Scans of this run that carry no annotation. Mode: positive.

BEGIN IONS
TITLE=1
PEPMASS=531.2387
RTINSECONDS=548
441.2081 3
442.2145 3
443.2223 3
456.2303 13
457.2373 8
458.2457 11
459.2495 5
460.2602 4
501.2276 2
529.2236 100
531.2390 86
END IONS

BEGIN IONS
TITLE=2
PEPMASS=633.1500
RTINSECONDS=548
124.9300 2
184.8845 4
450.2361 3
461.2677 3
633.1497 100
END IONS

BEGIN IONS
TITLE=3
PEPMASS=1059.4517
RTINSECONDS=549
529.2242 99
530.2274 40
531.2385 100
532.2413 32
533.2510 16
534.2587 3
END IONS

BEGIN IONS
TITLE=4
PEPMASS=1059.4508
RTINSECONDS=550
529.2239 100
530.2271 33
531.2394 95
532.2422 26
533.2520 16
534.2565 4
END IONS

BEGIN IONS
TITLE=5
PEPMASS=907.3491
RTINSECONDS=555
284.8143 1
515.1974 1
907.3486 100
END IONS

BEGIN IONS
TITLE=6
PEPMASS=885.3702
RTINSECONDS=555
91.0450 7
119.0781 60
120.0832 6
215.0392 1
305.9879 2
313.1880 1
337.0247 2
377.0551 11
378.0634 2
417.0851 4
453.2277 2
455.1047 5
461.2614 3
495.1367 5
531.1410 2
571.1635 10
572.1682 2
611.1960 3
612.1958 2
649.2115 24
650.2174 11
651.2260 2
689.2421 27
690.2468 14
691.2482 4
729.2706 8
730.2855 3
767.2909 58
768.2976 34
769.2945 5
770.2964 3
807.3220 33
808.3246 14
809.3396 6
882.5876 2
885.3683 100
END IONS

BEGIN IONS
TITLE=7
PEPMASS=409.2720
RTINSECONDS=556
112.9921 100
124.9916 5
169.0209 73
184.0688 13
END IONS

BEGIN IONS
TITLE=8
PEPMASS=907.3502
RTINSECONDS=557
284.8157 2
342.7796 1
465.2428 1
483.2428 2
907.3502 100
END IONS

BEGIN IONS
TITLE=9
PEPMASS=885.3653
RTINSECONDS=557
91.0456 7
119.0779 68
120.0837 4
190.8982 5
285.8167 5
377.0525 6
461.2622 10
495.1322 6
571.1536 5
572.1674 5
649.2105 18
650.2145 7
689.2411 18
690.2420 12
729.2749 4
767.2908 47
768.2902 20
769.2979 9
807.3204 43
808.3231 21
809.3313 8
882.6020 4
885.3656 100
END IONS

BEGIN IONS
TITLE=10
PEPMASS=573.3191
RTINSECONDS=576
123.1078 5
125.9287 9
126.9363 23
144.9489 4
184.8859 4
223.0692 7
224.0723 5
266.0867 6
473.3371 6
476.3267 9
491.3487 15
492.3484 7
493.3710 5
509.3641 9
571.4349 4
571.4625 5
573.3179 100
END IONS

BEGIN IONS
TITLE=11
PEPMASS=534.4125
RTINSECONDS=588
184.8846 4
196.9692 3
200.9686 2
214.9820 5
230.9811 3
282.2776 4
284.8123 3
306.2004 5
458.2432 4
459.2561 2
531.2397 20
532.2374 11
534.4136 100
END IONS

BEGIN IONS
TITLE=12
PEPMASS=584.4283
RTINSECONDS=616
80.9383 7
82.9351 3
106.0396 4
143.9976 3
158.9574 3
184.8839 4
185.8825 3
264.2665 11
284.8165 5
342.2010 38
343.2025 8
347.1008 2
356.2166 37
357.2174 13
581.2827 3
584.4271 100
END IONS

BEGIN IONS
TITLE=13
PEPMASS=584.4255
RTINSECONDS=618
80.9377 2
106.0411 6
119.9950 2
190.8997 2
273.1757 2
324.2539 2
342.2049 4
342.2626 2
347.0916 2
356.2162 83
357.2195 19
358.2230 2
584.4256 100
END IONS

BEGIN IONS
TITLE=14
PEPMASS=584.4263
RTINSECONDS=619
106.0413 2
119.9961 2
342.2017 3
356.2173 74
357.2209 15
358.2235 2
584.4271 100
END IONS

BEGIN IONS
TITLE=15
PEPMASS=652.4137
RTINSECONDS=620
284.8110 2
356.2176 29
357.2215 6
465.2338 2
584.4274 100
585.4310 42
586.4307 9
650.4105 5
END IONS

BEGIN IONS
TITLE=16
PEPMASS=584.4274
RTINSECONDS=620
80.9379 2
119.9963 2
273.1769 2
284.8123 2
342.2011 5
343.2016 2
356.2175 80
357.2215 19
358.2250 2
584.4269 100
END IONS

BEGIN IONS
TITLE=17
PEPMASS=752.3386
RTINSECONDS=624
184.8844 2
190.9006 2
216.9173 5
226.9459 4
284.8126 4
352.8033 7
356.2144 15
361.1074 2
584.4261 100
585.3657 2
585.4268 30
586.4391 6
684.3488 5
685.3514 2
695.5114 3
709.3736 3
END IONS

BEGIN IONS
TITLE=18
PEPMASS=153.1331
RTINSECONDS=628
96.0736 10
98.0747 4
125.1005 13
153.1340 100
END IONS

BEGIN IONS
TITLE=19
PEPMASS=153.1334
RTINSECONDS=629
96.0730 9
98.0738 5
111.0842 3
112.0904 3
125.1005 14
153.1339 100
END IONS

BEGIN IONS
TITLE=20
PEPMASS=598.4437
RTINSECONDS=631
90.9676 1
119.9960 1
145.9759 1
158.9587 2
226.9491 2
287.1949 2
356.2168 66
357.2214 14
358.2202 2
370.2339 2
598.4415 100
END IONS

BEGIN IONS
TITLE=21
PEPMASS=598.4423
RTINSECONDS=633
90.9672 4
119.9963 2
158.9582 6
226.9477 8
287.1943 2
342.2045 2
356.2172 74
357.2227 11
358.2212 2
370.2317 3
598.4429 100
END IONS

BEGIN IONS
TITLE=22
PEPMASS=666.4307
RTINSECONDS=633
80.9367 3
90.9675 8
158.9589 22
184.8902 3
200.9473 3
216.9235 3
226.9497 26
227.9518 4
284.8166 3
356.2182 27
357.2182 4
598.4418 100
599.4470 36
600.4445 7
END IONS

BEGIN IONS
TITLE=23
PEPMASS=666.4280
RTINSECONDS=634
90.9687 10
134.9958 7
158.9598 30
226.9490 55
356.2195 19
357.2150 5
598.4424 100
599.4455 39
600.4473 7
664.4210 4
END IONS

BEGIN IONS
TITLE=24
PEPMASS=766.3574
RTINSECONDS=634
90.9671 6
158.9592 20
200.9486 3
226.9489 46
324.9033 3
356.2150 20
357.2201 3
362.9250 4
598.4435 100
599.4445 39
600.4456 8
698.3678 4
699.3714 3
END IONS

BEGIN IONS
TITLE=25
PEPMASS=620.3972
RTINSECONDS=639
80.9376 7
82.9347 5
90.9671 10
116.9846 4
142.9329 12
158.9597 18
216.9188 33
218.9179 5
226.9497 8
248.9755 4
252.8751 4
287.9450 4
289.9473 11
291.9330 4
309.9561 4
311.9484 5
331.9516 11
351.9586 8
352.9472 4
353.9617 4
382.2018 21
391.9758 4
393.9702 18
413.9813 14
415.9711 12
416.9621 5
455.9908 18
457.9834 6
475.9928 26
477.9878 30
505.2266 5
540.0092 88
541.0059 9
558.0222 24
559.0215 6
620.3922 100
END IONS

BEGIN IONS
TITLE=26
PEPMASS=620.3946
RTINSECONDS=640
80.9377 9
90.9673 6
125.9838 5
142.9326 14
158.9589 18
167.9986 5
200.9469 4
216.9191 29
218.9187 5
226.9497 5
247.9307 4
268.9851 3
269.9284 4
287.9461 4
289.9452 6
291.9362 5
311.9459 5
331.9523 8
351.9594 7
354.9500 4
373.9615 3
382.1992 27
383.2002 5
393.9697 28
413.9758 11
415.9712 15
455.9908 10
457.9814 5
475.9938 19
477.9894 31
478.9967 4
494.0064 5
540.0082 81
541.0102 8
558.0176 20
620.3933 100
END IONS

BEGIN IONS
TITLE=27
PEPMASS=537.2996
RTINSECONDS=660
142.9324 10
200.9482 3
252.2665 10
264.2672 100
265.2698 16
282.2777 15
283.2805 4
520.5129 2
END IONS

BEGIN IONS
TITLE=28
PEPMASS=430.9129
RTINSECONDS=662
90.9679 58
158.9591 100
184.8835 7
226.9486 32
252.8755 5
361.1146 5
428.3056 5
END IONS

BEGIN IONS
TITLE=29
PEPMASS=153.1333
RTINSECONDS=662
96.0723 12
98.0750 3
111.0842 5
125.1012 8
153.1333 100
END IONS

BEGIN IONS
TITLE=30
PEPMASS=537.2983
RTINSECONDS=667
142.9325 25
158.9587 5
200.9474 16
252.2682 17
253.2766 3
264.2666 100
265.2705 18
282.2766 18
283.2808 2
520.5070 4
END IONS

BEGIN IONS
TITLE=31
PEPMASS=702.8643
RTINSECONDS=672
90.9679 8
142.9339 3
158.9589 26
200.9480 5
226.9492 100
227.9496 4
228.9539 2
294.9381 5
362.9263 11
396.2167 2
430.9174 5
634.4081 32
635.4099 14
636.4142 4
END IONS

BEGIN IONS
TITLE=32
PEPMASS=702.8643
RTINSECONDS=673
90.9675 9
142.9331 3
158.9594 27
200.9478 4
205.0402 2
226.9493 100
227.9541 2
294.9362 5
362.9240 14
430.9128 6
634.4114 29
635.4104 12
636.4188 3
END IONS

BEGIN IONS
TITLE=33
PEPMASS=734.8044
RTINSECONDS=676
90.9677 8
158.9595 22
200.9473 3
216.9173 3
226.9492 100
227.9498 3
294.9396 2
362.9259 10
430.9091 5
691.4979 2
END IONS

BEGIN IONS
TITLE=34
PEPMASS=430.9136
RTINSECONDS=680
90.9674 74
91.9712 2
158.9592 100
159.9617 2
226.9489 39
227.9518 2
361.1070 4
END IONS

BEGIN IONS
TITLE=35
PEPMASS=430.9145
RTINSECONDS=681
90.9682 98
158.9595 100
159.9651 3
162.0452 3
184.8866 4
226.9483 41
361.1079 5
END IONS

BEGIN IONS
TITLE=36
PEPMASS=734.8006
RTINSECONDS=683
90.9678 8
158.9587 26
200.9490 3
226.9492 100
227.9532 5
228.9539 2
294.9393 3
362.9268 14
430.9150 5
END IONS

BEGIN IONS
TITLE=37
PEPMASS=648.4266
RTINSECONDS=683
90.9686 3
142.9325 5
158.9587 11
164.9160 7
226.9492 18
347.1014 4
410.2312 18
411.2366 4
648.4233 100
END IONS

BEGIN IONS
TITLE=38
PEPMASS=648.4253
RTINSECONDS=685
90.9675 2
142.9308 2
158.9586 8
164.9157 9
226.9497 14
232.9050 2
410.2309 21
411.2319 6
436.2096 3
447.1602 3
648.4254 100
END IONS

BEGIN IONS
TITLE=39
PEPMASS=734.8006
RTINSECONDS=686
90.9677 11
158.9591 26
226.9490 100
227.9541 3
294.9366 5
324.8978 2
362.9248 12
430.9166 5
691.5160 3
692.5120 2
END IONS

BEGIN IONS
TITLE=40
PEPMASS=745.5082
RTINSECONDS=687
83.0508 100
84.0527 4
90.9672 4
134.9954 4
158.9584 16
164.9130 4
200.9491 52
216.9182 3
226.9488 32
232.9074 4
270.9756 9
336.9258 24
472.9028 4
685.4385 9
END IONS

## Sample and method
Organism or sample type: Kyphosus vaigiensis
Acquired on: maXis
Preparation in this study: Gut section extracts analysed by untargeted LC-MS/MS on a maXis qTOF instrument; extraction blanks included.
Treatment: Sargassum diet
Setting: farmed
Material: hindgut
Title: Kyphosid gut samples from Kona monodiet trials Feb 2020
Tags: fish, seaweed, digestion, metabolomics
